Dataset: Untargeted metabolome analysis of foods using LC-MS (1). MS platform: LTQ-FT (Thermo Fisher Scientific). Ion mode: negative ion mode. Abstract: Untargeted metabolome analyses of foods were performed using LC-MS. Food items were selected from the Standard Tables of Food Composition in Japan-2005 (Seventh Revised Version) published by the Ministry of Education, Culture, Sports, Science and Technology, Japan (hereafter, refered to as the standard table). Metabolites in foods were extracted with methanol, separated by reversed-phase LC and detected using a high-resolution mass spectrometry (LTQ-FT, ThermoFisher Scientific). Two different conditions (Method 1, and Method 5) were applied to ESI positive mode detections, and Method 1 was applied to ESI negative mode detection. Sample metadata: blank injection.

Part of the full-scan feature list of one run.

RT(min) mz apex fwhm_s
89.73 444.227 8.3e2 70
89.78 789.178 2.1e3 13
89.78 552.428 1.9e3 19
89.78 424.948 1.6e3 19
89.78 596.111 1.6e3 19
89.78 524.194 1.1e3 28
89.78 570.105 1.0e3 22
89.78 876.387 1.0e3 22
89.78 540.093 9.4e2 22
89.78 368.292 8.9e2 22
89.78 542.204 8.1e2 12
89.83 552.456 1.5e3 19
89.83 560.170 1.2e3 19
89.83 570.087 1.1e3 25
89.83 408.269 1.1e3 67
89.83 504.110 1.0e3 22
89.83 564.120 1.0e3 15
89.83 500.123 8.2e2 22
89.83 520.087 8.2e2 41
89.83 219.846 7.1e2 15
89.88 798.429 1.7e3 22
89.88 454.153 1.7e3 19
89.88 816.439 1.7e3 19
89.88 514.165 1.6e3 19
89.88 804.507 1.5e3 19
89.88 854.490 1.5e3 15
89.88 844.461 1.4e3 15
89.88 506.107 1.4e3 15
89.88 456.150 1.2e3 15
89.88 794.441 1.0e3 22
89.88 598.108 1.0e3 46
89.88 796.474 9.9e2 12
89.88 470.148 9.8e2 19
89.88 864.405 9.7e2 22
89.88 789.445 8.6e2 12
89.88 358.250 7.9e2 22
89.88 592.142 7.8e2 22
89.94 424.953 1.5e3 25
89.94 394.600 1.4e3 25
89.94 295.228 1.1e3 238
89.94 502.219 1.0e3 69
89.94 1078.770 8.7e2 15
89.99 425.240 1.3e3 172
89.99 251.071 8.6e2 25
90.04 613.836 2.4e3 41
90.04 502.233 9.7e2 76
90.04 239.202 9.5e2 49
90.04 460.375 9.3e2 16
90.04 399.237 7.5e2 43
90.09 375.258 1.3e3 156
90.15 424.939 1.1e3 34
90.15 389.208 7.3e2 44
90.20 470.148 8.9e2 28
90.20 488.140 7.7e2 43
90.20 566.117 7.4e2 25
90.25 804.506 2.5e3 12
90.25 494.124 2.4e3 12
90.25 816.439 2.3e3 25
90.25 454.153 2.2e3 12
90.25 514.165 2.0e3 12
90.25 854.490 2.0e3 12
90.25 552.446 1.8e3 31
90.25 1078.769 1.7e3 15
90.25 620.181 1.6e3 12
90.25 424.957 1.5e3 34
90.25 554.135 1.4e3 12
90.25 456.150 1.4e3 19
90.25 570.199 1.3e3 19
90.25 560.170 1.3e3 24
90.25 844.460 1.2e3 24
90.25 812.408 1.2e3 24
90.25 846.456 1.1e3 15
90.25 1104.851 1.0e3 37
90.25 504.110 9.9e2 24
90.25 794.441 9.8e2 24
90.25 551.139 9.4e2 9
90.25 789.223 9.4e2 31
90.25 518.092 9.0e2 43
90.25 1088.797 8.9e2 15
90.25 341.270 8.3e2 25
90.25 219.845 8.3e2 46
90.25 826.433 8.2e2 59
90.30 789.192 2.2e3 40
90.30 394.603 1.5e3 31
90.30 920.720 1.1e3 66
90.35 267.233 1.1e3 178
90.40 862.408 1.4e3 34
90.40 368.296 7.6e2 56
90.45 1381.020 1.5e3 34
90.45 920.698 1.2e3 31
90.45 1104.829 1.1e3 24
90.45 552.416 1.1e3 31
90.45 596.110 1.0e3 28
90.45 690.514 9.1e2 15
90.45 486.125 7.9e2 15
90.45 844.397 7.6e2 62
90.50 613.807 2.3e3 25
90.50 789.172 2.1e3 28
90.50 552.427 1.7e3 37
90.50 394.594 1.5e3 56
